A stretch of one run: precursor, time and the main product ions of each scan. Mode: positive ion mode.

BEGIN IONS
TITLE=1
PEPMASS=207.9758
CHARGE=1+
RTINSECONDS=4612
68.9755 213
108.0428 69
110.0716 138
116.0247 335
128.0623 218
134.1572 83
135.0393 59
138.0662 230
147.9796 105
149.0977 186
150.1209 255
152.1441 521
161.9481 175
163.0814 93
166.1739 845
180.1583 672
191.1487 999
END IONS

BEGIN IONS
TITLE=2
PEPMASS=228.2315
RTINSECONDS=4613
114.1197 130
115.1245 70
125.0912 42
128.1357 814
132.1178 56
140.1160 70
164.1965 42
168.1202 364
169.1173 162
170.1818 364
172.0975 49
182.1425 137
184.9979 40
192.2296 112
193.1205 154
200.0578 73
210.0835 999
211.1494 590
END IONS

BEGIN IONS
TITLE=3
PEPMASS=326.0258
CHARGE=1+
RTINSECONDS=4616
110.9758 35
140.1674 35
167.8251 44
181.0192 31
226.2578 31
250.1938 32
251.0574 43
264.2324 29
265.9861 999
267.0835 502
268.3379 37
269.1110 53
280.2733 75
284.2543 71
290.7017 52
307.3485 73
308.2401 542
309.3027 183
END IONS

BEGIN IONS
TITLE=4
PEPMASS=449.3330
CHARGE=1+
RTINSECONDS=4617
85.0849 116
99.1135 192
141.1235 415
142.1626 362
151.1047 93
263.2414 72
289.1934 171
290.2687 457
291.2666 423
308.2414 173
373.4335 77
387.4675 110
389.3030 233
390.4109 74
391.4829 221
407.2292 107
431.4634 999
432.3996 408
END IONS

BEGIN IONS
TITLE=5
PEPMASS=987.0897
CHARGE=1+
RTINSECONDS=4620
408.2448 84
501.8293 123
532.2838 87
657.5771 95
674.9841 83
675.6022 130
677.6505 128
679.5043 167
713.3440 86
824.5897 89
849.9017 97
905.5906 90
907.7885 255
927.9604 135
950.2669 82
952.3483 97
969.0948 538
970.1539 999
END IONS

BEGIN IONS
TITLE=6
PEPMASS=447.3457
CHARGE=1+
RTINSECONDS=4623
99.0441 182
141.0747 759
149.0122 55
287.8235 24
289.1125 999
307.1904 321
429.4927 34
431.2762 28
END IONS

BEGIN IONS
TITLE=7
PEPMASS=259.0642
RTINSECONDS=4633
105.0343 114
159.1427 201
175.2015 137
182.1671 80
185.0343 220
187.0247 108
196.1129 60
199.0608 200
201.0486 309
203.8708 68
211.7653 123
213.1805 129
217.1345 436
230.2683 79
231.1483 320
232.1479 136
241.1007 999
242.1288 448
END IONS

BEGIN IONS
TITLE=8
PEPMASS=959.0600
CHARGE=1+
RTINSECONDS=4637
492.4303 78
547.6194 102
575.2944 118
576.8787 122
631.6818 121
647.8677 80
659.6763 316
703.4464 89
721.4403 93
874.9851 148
886.0649 139
896.9258 81
898.9308 380
899.8475 79
914.2232 132
940.9479 638
942.0220 999
950.7335 103
END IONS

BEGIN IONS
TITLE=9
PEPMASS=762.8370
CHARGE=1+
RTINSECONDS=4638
100.1116 67
124.9999 25
184.0728 997
185.0765 198
186.0769 61
338.3722 29
356.3880 999
END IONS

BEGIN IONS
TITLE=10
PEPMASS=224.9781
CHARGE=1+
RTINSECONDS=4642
121.0773 43
123.0589 149
124.1350 57
125.1318 46
137.0525 82
139.1053 46
151.1194 162
165.0179 112
167.0660 75
168.1203 146
179.0617 417
181.1042 56
182.1397 108
183.0346 92
197.1126 73
207.0749 999
208.1054 138
209.0810 59
END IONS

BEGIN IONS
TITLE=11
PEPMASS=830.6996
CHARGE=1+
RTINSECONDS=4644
181.1193 21
183.9532 999
371.2217 24
446.4410 26
564.6025 22
570.4344 22
574.1660 31
588.7451 25
630.8652 24
669.5625 28
689.8629 76
745.6509 63
756.9384 21
771.7747 106
773.3903 29
794.6457 39
812.1620 33
813.1805 92
END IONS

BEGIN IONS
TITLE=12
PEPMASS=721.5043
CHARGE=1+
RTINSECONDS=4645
183.9843 381
328.3681 122
338.3569 126
353.0614 89
465.3970 83
537.6687 87
550.7432 94
576.8167 153
580.6515 101
590.5404 103
661.5505 348
662.8773 227
664.6453 136
685.6226 230
701.1139 84
703.4893 999
704.6497 576
705.7245 205
END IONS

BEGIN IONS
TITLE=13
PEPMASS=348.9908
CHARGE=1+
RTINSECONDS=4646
173.1642 75
182.0401 58
192.9605 75
195.0592 134
205.0865 124
251.2238 62
261.2495 58
267.0768 121
289.1645 151
291.1348 172
303.3031 77
305.0912 77
307.2701 99
327.8007 105
331.3030 999
332.3733 215
340.1640 137
340.8446 76
END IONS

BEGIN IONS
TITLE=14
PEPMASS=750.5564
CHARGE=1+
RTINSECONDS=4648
364.2939 999
387.3381 356
390.2894 645
392.3277 172
395.4076 79
412.3093 85
494.5219 70
593.9980 62
609.4898 255
626.5145 92
662.4120 57
690.6031 175
691.7598 119
692.6469 188
707.6066 255
715.6414 102
732.5583 569
733.6490 191
END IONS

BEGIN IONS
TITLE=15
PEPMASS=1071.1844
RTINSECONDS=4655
222.9433 89
543.7820 80
723.5233 85
887.9402 113
893.7767 93
906.1246 101
930.7429 93
942.2975 130
950.3809 129
989.1349 127
1010.8658 222
1011.7634 163
1033.4735 87
1035.4285 95
1038.9344 89
1048.9983 99
1053.3093 429
1054.1899 999
END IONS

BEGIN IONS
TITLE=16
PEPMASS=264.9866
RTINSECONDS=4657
221.9924 86
222.9766 999
223.9778 844
224.9785 323
247.2422 20
247.9715 35
248.9719 21
264.9864 814
END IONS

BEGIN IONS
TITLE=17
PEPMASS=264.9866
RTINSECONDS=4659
109.0793 77
123.0668 154
135.1318 65
137.1161 133
151.1311 93
163.0415 101
165.0325 91
173.1711 68
177.1247 125
181.0971 83
193.1394 85
205.1366 173
207.1400 129
220.9288 77
223.1617 101
229.2607 96
247.2088 999
248.1705 123
END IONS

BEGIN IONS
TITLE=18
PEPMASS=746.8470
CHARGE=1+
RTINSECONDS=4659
184.0729 153
746.8450 999
END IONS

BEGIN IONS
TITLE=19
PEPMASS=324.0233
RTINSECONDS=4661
124.0844 50
212.1205 60
237.1817 58
245.0354 50
247.8868 49
250.2031 47
263.1394 62
264.0541 999
265.0436 798
266.0608 121
267.2390 113
278.2732 93
280.2314 64
282.2440 78
288.2042 58
305.3538 216
306.3066 819
307.2631 329
END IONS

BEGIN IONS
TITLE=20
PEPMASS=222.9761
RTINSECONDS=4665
109.0751 54
137.1758 48
138.9981 77
147.1562 69
149.0870 121
151.1292 81
163.0981 146
163.9728 51
165.1182 143
177.0403 155
179.1112 44
181.0643 215
182.0057 311
185.0667 63
187.0133 148
205.0790 999
206.0365 88
207.0446 165
END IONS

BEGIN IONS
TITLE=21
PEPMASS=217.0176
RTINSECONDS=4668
80.0177 35
111.1095 106
121.0947 72
129.0271 75
137.0237 44
140.0145 26
143.1645 36
147.1040 39
155.0334 781
157.0345 999
158.0451 49
158.9273 81
161.0511 55
173.0626 620
175.0981 186
189.1432 89
193.9274 32
199.0424 945
END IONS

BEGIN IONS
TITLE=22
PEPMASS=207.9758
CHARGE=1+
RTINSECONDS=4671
148.0767 13
148.1117 18
157.9361 9
166.0857 43
172.8062 11
181.8006 10
190.1572 25
207.9757 999
END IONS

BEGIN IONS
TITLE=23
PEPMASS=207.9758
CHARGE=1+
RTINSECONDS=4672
96.0271 239
100.0088 112
110.1327 125
111.1217 151
116.0250 317
148.1892 389
152.1076 316
162.0899 353
163.0621 264
166.1350 496
166.8974 133
170.0573 126
180.1469 999
182.1667 112
184.1245 222
190.1145 682
191.0644 433
200.9597 129
END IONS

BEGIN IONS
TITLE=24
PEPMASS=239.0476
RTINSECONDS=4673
125.0437 24
133.1007 68
164.2134 22
178.0310 21
178.9916 999
181.2051 39
182.0765 49
193.1565 49
195.1034 32
196.0724 178
197.0079 403
203.2383 36
221.1848 341
222.0950 80
END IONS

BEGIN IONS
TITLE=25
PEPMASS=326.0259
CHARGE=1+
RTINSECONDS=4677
183.1598 40
208.1840 40
212.2054 36
220.1552 54
251.1339 39
264.1985 34
265.1918 51
266.0111 999
267.0023 490
267.9948 83
283.2654 53
284.2585 49
285.0959 45
290.1850 47
294.1460 62
307.3283 99
308.2553 448
309.1911 120
END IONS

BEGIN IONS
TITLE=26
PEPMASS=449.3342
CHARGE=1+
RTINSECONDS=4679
85.0630 178
99.0783 119
141.0378 483
142.0992 311
289.2851 129
290.1897 308
291.1759 368
307.2336 92
309.3797 159
365.1504 84
389.3390 217
390.2065 92
391.2283 251
407.1846 101
413.2831 137
431.3629 999
432.3589 272
440.6883 97
END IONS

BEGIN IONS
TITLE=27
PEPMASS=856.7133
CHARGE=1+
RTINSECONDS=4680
183.9749 999
518.6948 31
533.6033 25
574.7802 140
592.5244 36
636.9658 33
673.5462 24
717.1926 41
738.6655 24
769.6578 58
770.7800 24
771.6712 25
796.4280 32
797.1494 38
797.9593 27
799.1558 22
838.8552 87
839.7344 73
END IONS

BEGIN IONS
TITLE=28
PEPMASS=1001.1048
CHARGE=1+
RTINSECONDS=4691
351.3561 333
383.2193 294
643.3732 197
712.6029 321
716.8420 312
827.1043 209
849.8857 236
855.1624 290
868.8306 460
899.1140 266
913.1086 217
915.9839 245
927.2156 235
941.1192 309
941.7720 334
956.1755 360
983.1525 718
984.0075 999
END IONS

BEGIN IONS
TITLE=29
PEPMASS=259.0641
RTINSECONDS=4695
105.0728 108
135.0554 67
147.0601 142
157.0999 150
159.1245 107
177.0971 152
196.1704 136
199.1713 451
200.1503 344
207.1859 82
213.2682 116
215.2613 72
217.0682 882
223.2417 107
227.9135 93
231.2249 447
241.1003 999
242.1081 251
END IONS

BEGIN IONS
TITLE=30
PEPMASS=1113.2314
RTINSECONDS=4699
449.3994 69
742.3426 106
979.7638 79
995.5342 104
997.0013 92
1028.0287 139
1040.3243 155
1050.8514 123
1053.1036 192
1067.0099 115
1069.4321 71
1077.4069 155
1079.1426 79
1089.6968 171
1094.7185 364
1095.6199 367
1096.3079 999
1104.1716 121
END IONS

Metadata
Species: Homo sapiens
Instrument: LTQ Orbitrap Velos
Study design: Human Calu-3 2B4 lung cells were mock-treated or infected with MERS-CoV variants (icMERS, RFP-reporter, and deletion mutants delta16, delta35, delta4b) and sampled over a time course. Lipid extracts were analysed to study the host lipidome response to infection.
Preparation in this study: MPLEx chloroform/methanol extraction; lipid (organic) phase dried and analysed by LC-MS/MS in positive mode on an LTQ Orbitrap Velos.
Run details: material: Calu-3 2B4 cells; time: 0 hours; treatment: mock infection; method: lipidomics, positive mode
Title: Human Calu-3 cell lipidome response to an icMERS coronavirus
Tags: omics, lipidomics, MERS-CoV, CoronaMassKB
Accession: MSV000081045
